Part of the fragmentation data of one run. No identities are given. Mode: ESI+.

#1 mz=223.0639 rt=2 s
# m/z | Height
58.0657 | 2
102.9482 | 5
113.9638 | 11
114.9481 | 9
131.9745 | 2
132.9586 | 11
137.9644 | 19
141.9589 | 10
149.0232 | 15
153.9596 | 9
155.9748 | 100
156.9828 | 40
159.9459 | 15
159.9685 | 9
165.0547 | 3
174.9933 | 16
177.0550 | 2
177.9565 | 60
182.9624 | 9
199.9970 | 5
200.9725 | 94
223.0630 | 8

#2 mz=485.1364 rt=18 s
# m/z | Height
143.0191 | 4
157.0349 | 6
161.0297 | 2
169.0349 | 3
175.0454 | 3
185.0297 | 4
187.0455 | 6
200.0233 | 2
215.0408 | 2
223.0664 | 6
233.0518 | 2
247.0666 | 5
265.0771 | 8
275.0621 | 3
277.0760 | 3
285.0645 | 3
293.0740 | 11
295.0892 | 3
311.0643 | 3
358.0994 | 3
439.1302 | 100
440.1326 | 33

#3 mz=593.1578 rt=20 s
# m/z | Height
69.0337 | 3
85.0285 | 5
127.0392 | 4
158.9967 | 4
159.0768 | 16
173.0123 | 9
176.1034 | 11
185.0121 | 7
191.0228 | 3
203.0225 | 4
228.0573 | 6
251.0440 | 4
293.0542 | 96
294.0579 | 11
311.0646 | 100
312.0679 | 10
339.0605 | 50
340.0641 | 8
354.1008 | 3
435.1284 | 3
547.1554 | 26
548.1576 | 6

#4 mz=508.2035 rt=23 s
# m/z | Height
69.0339 | 3
85.0287 | 3
119.0493 | 4
123.0441 | 6
127.0391 | 7
129.0546 | 3
136.0758 | 47
137.0794 | 4
147.0442 | 6
165.0549 | 58
166.0583 | 6
182.0814 | 100
183.0852 | 13
264.0677 | 3

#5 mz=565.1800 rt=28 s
# m/z | Height
86.0966 | 2
97.0285 | 2
136.0621 | 2
137.0461 | 2
159.0279 | 36
275.0746 | 11
313.0889 | 100
314.0922 | 13
565.1729 | 3

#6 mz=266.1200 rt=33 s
# m/z | Height
99.0442 | 3
101.0599 | 4
117.0547 | 8
120.0445 | 12
120.0808 | 2
123.0917 | 2
149.0324 | 3
150.0776 | 100
151.0820 | 6
167.0815 | 3
223.1444 | 6

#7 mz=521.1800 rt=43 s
# m/z | Height
81.0335 | 7
84.0810 | 10
85.0284 | 7
86.0965 | 10
91.0580 | 9
101.0520 | 6
167.0553 | 6
300.0631 | 14
301.0584 | 8
521.1829 | 100

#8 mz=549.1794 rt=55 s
# m/z | Height
72.0816 | 2
83.9531 | 2
110.0714 | 2
198.2401 | 2
209.1400 | 3
219.0626 | 2
277.0880 | 4
457.1312 | 2
549.1791 | 100

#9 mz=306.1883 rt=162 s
# m/z | Height
83.0857 | 3
95.0856 | 5
108.0808 | 4
120.0807 | 2
124.0757 | 6
126.0914 | 4
138.0914 | 11
166.0863 | 20
167.0901 | 3
168.1022 | 3
180.1019 | 100
181.1054 | 16
245.1648 | 9

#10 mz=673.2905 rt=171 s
# m/z | Height
70.0656 | 4
83.0856 | 2
86.0966 | 4
126.0915 | 3
164.0709 | 3
180.1018 | 7
213.1236 | 3
271.1443 | 3
285.1593 | 5
305.1846 | 3
343.1655 | 38
344.1731 | 100
345.1768 | 21
469.2555 | 3
548.2051 | 3
673.2910 | 13

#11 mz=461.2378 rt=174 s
# m/z | Height
126.0914 | 4
139.0503 | 3
157.0610 | 13
168.1019 | 3
180.1020 | 100
181.1055 | 10
305.1855 | 7

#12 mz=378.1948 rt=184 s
# m/z | Height
133.1012 | 8
145.1013 | 4
159.1170 | 3
215.1798 | 100
216.1831 | 19
261.1849 | 5
297.1514 | 19
298.1547 | 4
343.1577 | 6

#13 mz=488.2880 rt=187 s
# m/z | Height
70.0655 | 2
81.0701 | 3
86.0966 | 3
93.0699 | 2
95.0857 | 2
105.0698 | 2
107.0855 | 3
109.1013 | 3
110.0714 | 7
121.1011 | 3
133.1012 | 2
159.1168 | 2
168.1017 | 3
178.0976 | 21
180.1021 | 5
184.1082 | 8
196.1081 | 100
197.1116 | 9
345.1446 | 17
346.1488 | 4
488.2910 | 25

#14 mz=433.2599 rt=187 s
# m/z | Height
81.0701 | 74
86.0965 | 53
95.0856 | 76
107.0856 | 65
109.1013 | 100
119.0859 | 43
121.1013 | 64
133.1013 | 45
145.1013 | 54
147.1171 | 45
159.1166 | 46
168.1020 | 69
180.1017 | 43
194.1049 | 59
251.1797 | 77
263.1770 | 43
291.1703 | 58
297.1844 | 43
308.1125 | 58
309.1809 | 62
397.2341 | 63
415.2473 | 53

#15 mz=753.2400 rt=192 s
# m/z | Height
86.0966 | 2
108.0808 | 2
126.0915 | 2
168.1021 | 14
169.1052 | 2
180.1020 | 100
181.1056 | 7
293.1855 | 9
299.1385 | 58
300.1420 | 11
305.1855 | 6
461.0688 | 9
462.0715 | 2

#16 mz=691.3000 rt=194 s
# m/z | Height
86.0967 | 2
126.0915 | 4
166.0865 | 4
180.1020 | 100
181.1053 | 9
301.1542 | 22
302.1584 | 4
305.1855 | 6
345.1802 | 5
381.1116 | 6
399.1223 | 14
470.2650 | 11
471.2689 | 3

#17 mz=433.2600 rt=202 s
# m/z | Height
81.0702 | 89
93.0699 | 48
95.0856 | 95
105.0699 | 49
107.0856 | 78
109.1013 | 100
119.0856 | 59
121.1013 | 89
123.0803 | 47
133.1012 | 57
145.1012 | 56
147.1169 | 60
157.1016 | 54
159.1172 | 69
173.1328 | 43
263.1394 | 40
379.2269 | 40
379.3005 | 59
397.2365 | 83
397.3128 | 63
415.2483 | 95
416.2485 | 58

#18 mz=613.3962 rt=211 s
# m/z | Height
122.0964 | 19
126.0913 | 5
164.1071 | 11
180.1020 | 12
181.1089 | 4
182.1176 | 100
183.1212 | 9
247.1805 | 20
248.1840 | 3
289.1907 | 5
307.2011 | 62
308.2043 | 11

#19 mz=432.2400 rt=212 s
# m/z | Height
69.0702 | 88
81.0701 | 69
93.0700 | 46
95.0856 | 82
105.0700 | 43
107.0856 | 75
109.1012 | 100
119.0855 | 50
121.1012 | 53
133.1012 | 57
135.1168 | 47
145.1013 | 57
147.1170 | 49
157.1013 | 47
159.1170 | 71
161.1328 | 40
240.1053 | 52
253.1954 | 43
277.1783 | 48
304.1206 | 39
413.3090 | 48
432.2386 | 57

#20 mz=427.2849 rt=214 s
# m/z | Height
81.0701 | 100
93.0700 | 28
95.0856 | 40
107.0856 | 34
109.1013 | 33
113.0963 | 30
121.1012 | 31
133.1012 | 31
145.1012 | 34
155.0855 | 29
157.1012 | 70
159.1171 | 42
183.1169 | 32
185.1326 | 75
213.1638 | 33
228.1828 | 42
354.2515 | 48
355.2625 | 38
372.2613 | 54
373.2717 | 39
409.2727 | 55
427.2880 | 76

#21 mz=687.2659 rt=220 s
# m/z | Height
107.0493 | 2
124.0757 | 10
133.0647 | 3
166.0865 | 3
180.1020 | 100
181.1054 | 10
261.1483 | 4
262.1518 | 2
284.1146 | 3
299.1384 | 5
303.1698 | 50
304.1732 | 10
321.1089 | 5
353.2454 | 3
389.2312 | 6
397.1066 | 70
398.1095 | 14

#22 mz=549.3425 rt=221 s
# m/z | Height
180.1016 | 2
227.1549 | 3
299.1750 | 37
300.1825 | 100
301.1865 | 20
424.2599 | 6
425.2667 | 11
426.2727 | 3
549.3417 | 32

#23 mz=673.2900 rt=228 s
# m/z | Height
180.1019 | 100
181.1053 | 10
299.1384 | 6
305.1854 | 8
381.1118 | 76
382.1149 | 14

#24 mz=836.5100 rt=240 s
# m/z | Height
159.0808 | 3
180.1023 | 3
203.1071 | 7
213.1238 | 2
267.1743 | 6
269.1893 | 2
313.1804 | 16
314.1814 | 3
331.1900 | 42
332.1930 | 15
337.1772 | 21
338.1787 | 2
355.1887 | 45
355.2467 | 6
356.1918 | 9
443.3184 | 3
487.3017 | 7
503.2825 | 2
503.3411 | 4
504.3121 | 100
505.3132 | 57
506.3134 | 3

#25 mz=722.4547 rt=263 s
# m/z | Height
126.0913 | 4
138.0913 | 3
162.0914 | 4
166.0861 | 4
168.1020 | 14
180.1019 | 100
181.1050 | 9
245.1648 | 4
287.1762 | 7
288.1584 | 3
293.1851 | 5
305.1854 | 28
306.1879 | 6
430.2699 | 38
431.2732 | 10

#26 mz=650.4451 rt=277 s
# m/z | Height
145.1013 | 2
180.1014 | 2
189.1274 | 17
253.1951 | 11
254.1987 | 2
271.2055 | 36
272.2085 | 6
299.2000 | 17
300.2037 | 3
317.2096 | 3
334.2375 | 100
335.2409 | 19

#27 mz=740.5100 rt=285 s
# m/z | Height
133.1013 | 3
145.1011 | 13
147.1168 | 3
149.1325 | 5
180.1019 | 3
201.1638 | 3
213.1631 | 3
215.1801 | 5
245.1539 | 3
309.2570 | 58
310.2606 | 12
315.1945 | 3
319.2431 | 4
327.2665 | 3
337.2523 | 16
338.2559 | 3
355.2635 | 56
356.2671 | 12
373.2739 | 82
374.2775 | 18
391.2845 | 100
392.2877 | 21

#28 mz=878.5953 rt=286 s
# m/z | Height
413.2667 | 24
414.2703 | 6
487.2958 | 3
488.3170 | 100
489.3174 | 24

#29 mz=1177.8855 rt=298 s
# m/z | Height
81.0701 | 3
121.1012 | 3
135.1169 | 4
147.1169 | 3
149.1326 | 3
161.1327 | 3
163.1482 | 3
175.1482 | 4
181.1225 | 3
189.1638 | 3
195.1381 | 5
215.1798 | 7
221.1539 | 5
229.1951 | 3
243.2108 | 4
247.1692 | 3
275.2003 | 2
321.2577 | 4
339.2686 | 12
357.2793 | 100
358.2825 | 19
375.2896 | 6

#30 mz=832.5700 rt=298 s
# m/z | Height
57.0704 | 3
62.0606 | 25
69.0704 | 2
81.0701 | 3
95.0856 | 3
109.1014 | 3
155.0105 | 5
216.0637 | 2
268.2636 | 5
299.2577 | 100
300.2612 | 17
379.2246 | 5
422.2671 | 22
423.2701 | 5
439.3629 | 2
440.2777 | 31
441.2812 | 6

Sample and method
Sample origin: Rattus norvegicus
Acquired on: Q Exactive
Material: feces
Project: ONR RatStudy
